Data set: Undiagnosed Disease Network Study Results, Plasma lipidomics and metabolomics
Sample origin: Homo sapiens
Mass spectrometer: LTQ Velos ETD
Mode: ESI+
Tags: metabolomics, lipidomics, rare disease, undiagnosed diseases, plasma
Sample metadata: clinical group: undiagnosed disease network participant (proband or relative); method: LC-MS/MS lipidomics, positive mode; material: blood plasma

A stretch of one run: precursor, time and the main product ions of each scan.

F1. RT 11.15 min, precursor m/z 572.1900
368.1159	22
372.2777	56
373.1587	102
374.0594	50
375.1272	194
437.0920	25
448.6582	22
480.9413	21
487.2271	22
507.1143	40
521.4315	45
523.0105	999
553.4364	62
554.4426	83
555.2534	49
563.0385	380
564.0070	51

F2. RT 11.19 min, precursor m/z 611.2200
183.9839	90
211.0215	69
221.9025	74
266.9781	68
309.2421	57
311.2253	103
333.2135	93
339.1944	74
349.1025	61
351.2131	68
355.0359	108
356.1067	113
372.0863	69
394.3896	88
397.2472	62
441.7505	65
456.0381	77
478.4862	77
504.4076	61
526.2650	233
530.2107	58
537.4186	59
551.1315	207
552.1618	108
553.3346	99
555.2861	148
564.9511	92
574.8061	64
575.6364	108
576.4502	89
584.1828	59
591.3819	67
592.6342	302
593.5118	999
594.5171	279
600.1111	78

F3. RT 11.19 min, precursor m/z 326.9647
98.9839	18
105.0334	13
133.0874	6
137.0232	35
215.0703	148
249.1488	10
311.9407	14
326.9649	999

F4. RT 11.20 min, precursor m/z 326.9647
89.1129	130
109.0826	140
122.9738	272
133.0801	453
137.1193	408
139.0804	119
153.0836	101
155.0641	109
164.1358	240
175.0499	101
177.0416	225
179.0698	356
181.0613	123
197.0040	233
198.1509	138
205.2132	125
211.0275	143
215.1875	655
221.1706	237
227.0435	105
239.0541	352
242.3034	117
249.1634	270
251.0061	999
252.9673	305
255.2298	110
265.2018	336
267.1020	665
268.2884	127
271.2235	202
281.2780	347
283.2224	139
285.2474	369
299.2010	110
308.3832	866
310.3783	206

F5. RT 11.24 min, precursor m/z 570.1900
317.1382	20
339.3428	40
355.9805	21
371.1439	123
372.0776	71
373.0218	240
379.1556	25
430.4754	21
477.2571	188
478.3757	97
485.2419	42
505.0416	23
519.0732	30
521.0692	999
551.4875	21
552.4287	58
553.3792	188

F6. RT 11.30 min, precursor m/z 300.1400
84.0352	31
99.1066	144
101.0684	29
110.9923	99
115.0963	32
128.1227	22
130.0874	85
139.0327	54
149.0896	91
158.1342	41
179.0703	27
211.2423	27
212.2137	39
226.1918	54
229.9157	27
237.0041	50
240.1056	98
241.2321	104
244.2478	122
254.3149	66
255.1995	26
259.0290	49
264.0346	70
265.2802	104
266.2878	42
272.0459	43
282.2183	711
283.1071	999
287.9566	53

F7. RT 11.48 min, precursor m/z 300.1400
97.9970	53
113.9541	93
122.1062	39
123.0259	60
131.9824	54
135.0655	21
136.0177	82
140.0768	79
141.0217	32
150.1440	46
161.0701	86
167.9757	307
173.1882	98
181.9741	33
188.1132	56
193.1057	27
198.2166	27
211.1207	85
212.1573	107
215.0146	97
223.1710	34
227.1985	22
240.1573	209
244.7418	35
259.0454	73
265.2169	96
268.2111	48
272.3370	66
277.1922	249
282.2631	999
283.1660	647
284.0564	59

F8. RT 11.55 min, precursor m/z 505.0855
109.1010	28
147.0658	64
149.0447	206
167.0544	22
299.0608	21
371.1625	23
385.1780	49
400.9840	999
418.9949	308
487.4097	25

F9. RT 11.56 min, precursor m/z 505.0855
401.0402	31
469.3694	29
486.5715	56
487.4299	122
489.0044	999
496.7938	157

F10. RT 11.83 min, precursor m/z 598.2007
147.0657	127
149.0448	409
163.0605	377
167.0556	60
181.0714	78
221.0842	138
225.0411	32
237.0795	999
239.0957	32
253.0739	71
281.0512	873
299.0617	573
311.0982	198
317.1791	265
318.1842	63
319.1944	119
320.1977	20
326.9667	102
327.0931	451
335.1891	62
341.0177	233
344.9765	104
355.0696	88
359.0283	199
371.0686	22
415.0368	713
429.0876	73
503.1065	155

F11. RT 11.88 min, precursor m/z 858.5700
297.7418	103
373.3437	108
458.4443	114
488.0100	134
507.2794	93
523.4117	91
524.5729	91
544.0309	99
608.2439	87
656.7221	86
700.4599	116
714.5303	102
718.4232	137
722.2207	207
735.1017	121
740.3788	91
742.3313	105
746.3737	300
760.3535	136
761.3361	299
772.7296	249
773.4229	644
774.3359	126
789.0536	114
789.6747	84
797.4792	148
798.5099	155
799.4077	100
802.5121	999
822.6036	211
823.3033	89
825.2236	133
826.5886	89
840.0241	318
840.8656	579
841.6040	161

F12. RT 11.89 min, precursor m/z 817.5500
219.0377	99
574.8199	22
576.1426	999
630.6308	27
632.1516	907
688.2103	149
800.5823	30

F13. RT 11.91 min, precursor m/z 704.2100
222.9836	58
225.2773	81
280.8804	66
297.1043	68
298.0163	69
299.0022	54
317.0351	45
354.9719	73
357.0425	85
370.9976	184
372.0087	51
373.0668	145
429.0096	91
430.0735	59
431.0386	377
445.0401	259
445.9983	165
447.0511	444
585.4746	79
589.4869	48
606.4469	51
615.4677	49
619.2511	999
621.3232	81
629.1498	58
639.2695	49
643.8671	62
644.7236	55
645.3236	74
646.4930	121
666.2664	51
668.0020	155
669.0491	519
685.6603	121
686.5876	241
687.4005	119

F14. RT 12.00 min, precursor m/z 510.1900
237.0795	999
238.0800	334
239.0760	746
313.0958	37

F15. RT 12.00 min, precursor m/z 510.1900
237.0587	161
238.0634	66
239.0586	171
313.0899	26
460.2795	77
461.0909	999

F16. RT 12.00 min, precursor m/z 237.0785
68.0984	22
95.0731	30
104.0662	999
105.1148	43
109.0931	40
111.0785	49
135.1539	106
137.0376	166
139.0818	63
146.1789	49
149.1067	119
150.1931	77
153.1149	27
160.1142	70
163.9219	33
177.0999	37
178.9884	119
195.1110	27
205.1018	84
206.9005	37
208.1338	31
209.1590	57
217.9082	132
219.1483	493

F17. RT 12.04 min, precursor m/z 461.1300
163.0095	61
165.0189	23
237.0566	965
238.0860	497
239.0636	999
357.0269	34

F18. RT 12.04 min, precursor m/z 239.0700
85.0367	121
89.0708	399
97.0988	178
112.9252	173
123.0106	24
129.0186	43
131.9544	73
133.0239	264
138.8860	123
162.0017	129
167.0222	48
175.1711	148
180.1383	211
181.0307	261
193.2140	153
195.1651	128
196.9248	70
203.0209	38
204.0067	175
208.9373	60
210.9981	266
212.0970	40
215.0544	77
221.1580	999
225.9451	33

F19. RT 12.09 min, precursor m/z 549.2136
137.0281	111
238.0262	41
293.3025	30
295.2637	70
296.2731	28
341.2352	31
354.8145	31
359.1186	42
385.1587	36
400.2573	29
414.8265	64
417.2864	53
419.2328	33
445.1934	33
447.3235	32
460.6652	67
461.2820	47
463.9747	32
464.7917	30
475.3792	45
485.6772	68
487.4031	51
489.2267	161
490.3232	72
491.2637	116
502.8323	79
512.6132	68
513.4443	111
514.4941	54
515.7443	33
516.6635	35
517.4504	89
530.4202	266
531.4457	647
532.5939	97
540.8087	999

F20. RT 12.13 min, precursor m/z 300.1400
72.0860	57
105.0038	28
113.0226	46
123.0087	39
137.9752	132
152.0267	47
159.1769	44
164.0895	55
168.0005	146
176.1910	44
179.1487	119
181.0647	65
193.1156	73
199.2488	30
208.2312	30
210.1795	28
211.9739	98
213.1270	58
219.1748	43
221.9805	32
224.2628	30
231.1292	44
239.0952	61
240.1039	232
241.1936	295
245.1102	116
253.9926	160
255.2203	183
257.1859	27
258.1668	110
264.1099	165
268.2050	38
272.1229	46
281.3163	280
282.2532	949
283.1887	999

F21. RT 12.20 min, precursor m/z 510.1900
237.0793	999
238.0801	340
239.0760	771
313.0954	23

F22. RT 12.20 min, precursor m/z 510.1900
237.0378	188
238.0284	55
239.0690	140
461.0304	999

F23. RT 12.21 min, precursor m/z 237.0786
104.0301	114
123.0256	64
133.0999	142
139.1456	160
140.9948	60
149.1320	56
167.1737	25
177.0765	27
180.1236	147
187.1519	48
193.0282	90
195.0359	149
201.0866	32
209.1693	89
219.0812	999

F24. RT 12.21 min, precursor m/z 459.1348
149.0448	51
163.0604	188
181.0711	39
221.0843	112
237.0793	999
239.0951	31
281.0509	59
285.0097	39
299.0613	35
355.0698	108
371.0651	21

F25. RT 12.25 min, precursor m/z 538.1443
104.1068	999
124.9996	44
143.0210	23
184.0732	185
207.0613	25
245.2885	26
290.1919	21
310.9127	21

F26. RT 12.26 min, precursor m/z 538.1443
177.1169	22
189.0106	21
278.3078	27
281.1158	22
282.1960	22
325.9665	20
353.2159	20
405.3072	24
408.3766	61
418.1283	34
453.1494	97
462.1921	27
477.2836	144
478.2728	73
479.5237	39
481.2634	45
487.4000	27
492.0300	50
501.3364	22
502.4839	21
505.2387	53
506.3664	81
519.4911	188
520.9094	999
521.6434	45
528.8466	37
529.5068	86

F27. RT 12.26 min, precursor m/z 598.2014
147.0656	68
149.0448	198
163.0604	154
167.0556	24
181.0706	36
221.0841	59
225.0432	30
237.0794	759
241.0380	23
253.0741	275
281.0512	421
299.0617	291
311.0977	101
317.1787	165
318.1828	37
319.1940	103
326.9709	32
327.0930	999
335.1911	31
341.0183	135
344.9759	42
355.0690	55
359.0284	97
415.0370	307
429.0895	42
503.1082	51

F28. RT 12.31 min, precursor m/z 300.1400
106.0046	41
113.0514	30
114.1519	69
117.1158	59
124.0546	59
127.0379	195
140.0093	191
144.0290	98
147.0459	52
151.8856	183
160.8781	60
164.9264	33
170.1391	61
180.9915	28
183.0520	257
193.0222	29
193.7668	90
204.1010	191
209.8383	52
211.0263	123
217.1541	176
218.1690	177
222.1244	210
227.1769	97
241.1274	222
241.8916	21
243.9714	252
245.2596	51
258.1484	98
258.9379	97
264.2768	265
268.2866	115
273.0108	357
282.3073	999
283.2796	948
284.0121	165

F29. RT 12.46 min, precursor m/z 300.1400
84.0372	386
95.0219	42
97.0103	76
98.0073	54
123.0371	50
131.8753	25
135.0898	97
144.0033	21
158.1167	72
168.0455	89
169.1122	127
171.0230	113
178.2205	32
179.1914	134
181.1494	38
190.0850	111
195.0402	65
207.0329	71
212.1915	67
213.9402	29
217.0986	80
218.1497	178
222.2158	25
230.1872	90
234.2906	31
237.2069	112
241.1098	45
242.0748	47
252.0584	170
253.7350	81
258.0481	24
264.1013	25
272.1894	360
273.2987	208
282.2493	604
283.1094	999

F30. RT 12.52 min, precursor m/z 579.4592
281.3432	39
301.1566	190
357.1455	39
403.4529	41
407.4736	45
419.3207	22
421.3412	30
435.3292	21
447.5063	26
461.2971	29
474.9249	79
491.5930	23
493.3242	22
494.1128	31
495.1394	26
505.3176	21
517.4746	22
519.4353	117
520.3135	26
521.2692	50
533.3072	33
535.3854	20
543.4080	101
544.4835	90
560.3506	78
561.5048	999
562.7250	915
563.9283	45
570.9244	114
571.5614	27

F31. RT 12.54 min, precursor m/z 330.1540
95.0444	24
123.1293	39
130.9783	30
140.0307	25
144.9759	32
157.0814	37
167.0952	22
185.9641	303
187.0750	67
197.0775	28
198.1209	29
207.0320	999
213.0541	35
235.9044	21
244.8272	56
248.2021	32
254.1556	47
255.1253	36
256.0700	51
258.1515	45
268.3012	301
269.3263	55
270.2216	52
271.1023	95
272.0990	109
284.3545	43
295.1405	72
311.0753	66
312.1537	311
313.1577	253
313.8682	24

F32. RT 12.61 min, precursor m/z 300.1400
75.9435	47
82.0919	28
106.0668	110
111.0313	36
112.9783	112
113.9318	41
123.0718	85
156.1289	238
167.9290	24
169.0081	42
172.0018	44
182.9015	33
186.0717	26
195.0670	27
198.9603	215
206.0993	73
216.1582	153
220.8661	50
225.1045	48
226.0911	50
228.2076	42
230.1907	42
236.9608	47
240.0218	192
244.0472	68
245.0262	109
254.1061	48
264.0991	107
264.9338	28
271.0571	119
282.0632	739
283.0136	999
283.6924	72
287.1766	28

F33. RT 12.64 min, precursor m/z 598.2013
133.0860	57
237.0793	515
253.0741	999
281.0502	23
299.0622	20
311.0999	26
317.1785	149
318.1820	30
319.1947	74
327.0932	59
335.1889	28
357.2089	20

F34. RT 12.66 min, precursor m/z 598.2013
237.0186	142
253.0086	308
281.0762	23
311.1190	27
317.1904	36
327.0615	80
355.0077	43
371.0837	26
503.0370	311
513.0950	29
549.0547	999
579.6087	38
580.4661	522
581.4927	208

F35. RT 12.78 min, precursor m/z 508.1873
237.0573	362
311.0877	54
459.0992	999
489.4596	111
490.4128	130
491.3365	36

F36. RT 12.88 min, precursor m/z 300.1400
84.0447	23
101.9409	60
114.1000	36
116.1234	105
123.1313	48
137.1725	62
147.1080	26
153.0146	45
158.8684	92
184.0352	44
192.0743	28
195.0056	115
198.0259	120
209.0971	29
226.1929	116
229.1859	135
231.9117	112
236.1534	42
243.2044	55
245.3075	54
255.2972	20
256.1093	29
265.2026	243
266.1400	70
276.9764	54
281.0703	48
282.2029	589
283.2294	999
284.0546	71

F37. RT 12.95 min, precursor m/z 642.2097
98.0574	38
180.1688	37
221.0833	74
223.0633	189
225.0424	73
237.0794	565
266.9992	122
281.0509	226
285.0090	176
291.0992	39
299.0611	184
341.0186	165
355.0700	999
359.0264	136
370.2925	43
370.9683	41
429.0881	96
432.4112	42
446.6735	34
454.0218	37
472.4119	38
618.3264	37
619.0916	46

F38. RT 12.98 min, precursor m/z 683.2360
297.1309	111
311.0969	105
353.2631	128
357.1686	117
367.1949	88
368.9515	117
371.0578	189
407.3099	123
426.2790	96
460.8683	172
477.1719	107
479.3994	90
487.4671	74
497.7264	145
505.3599	83
524.5262	97
539.6053	74
547.9419	74
568.6013	111
581.5149	74
598.0410	429
609.2679	134
619.6851	98
623.4337	205
624.7443	311
625.4926	165
627.1590	158
629.0645	152
630.4440	120
640.2711	102
645.3735	83
647.2768	96
651.5477	100
664.4470	126
665.5330	999
666.5375	177

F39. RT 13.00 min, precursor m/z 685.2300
184.2130	89
279.2180	53
283.1534	105
309.2205	61
313.0652	59
327.1767	125
341.3356	94
353.0756	49
356.1651	90
365.2922	49
371.1295	95
411.2133	49
416.0138	51
430.0200	112
441.2491	188
499.2974	91
513.2590	133
555.4099	54
570.3782	148
581.4227	52
592.2588	62
623.1158	67
625.5134	148
626.4520	70
627.4357	350
630.7391	126
636.0941	53
639.5765	91
642.9639	75
650.1375	86
656.3453	129
666.4708	351
667.5100	717
668.5089	999
676.1482	218
685.2266	320

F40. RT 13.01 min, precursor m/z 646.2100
223.0733	45
225.1379	51
227.1030	23
355.0516	71
356.0742	54
357.1051	232
358.0224	71
359.0595	219
371.1224	55
372.1054	58
373.1094	232
374.0659	212
375.0896	220
431.1776	41
447.0287	85
448.1332	92
449.1129	144
561.2964	66
581.1488	60
586.2488	27
594.9814	31
595.6334	54
597.0504	999
611.1196	207
628.4750	51
629.3650	38
637.5185	26
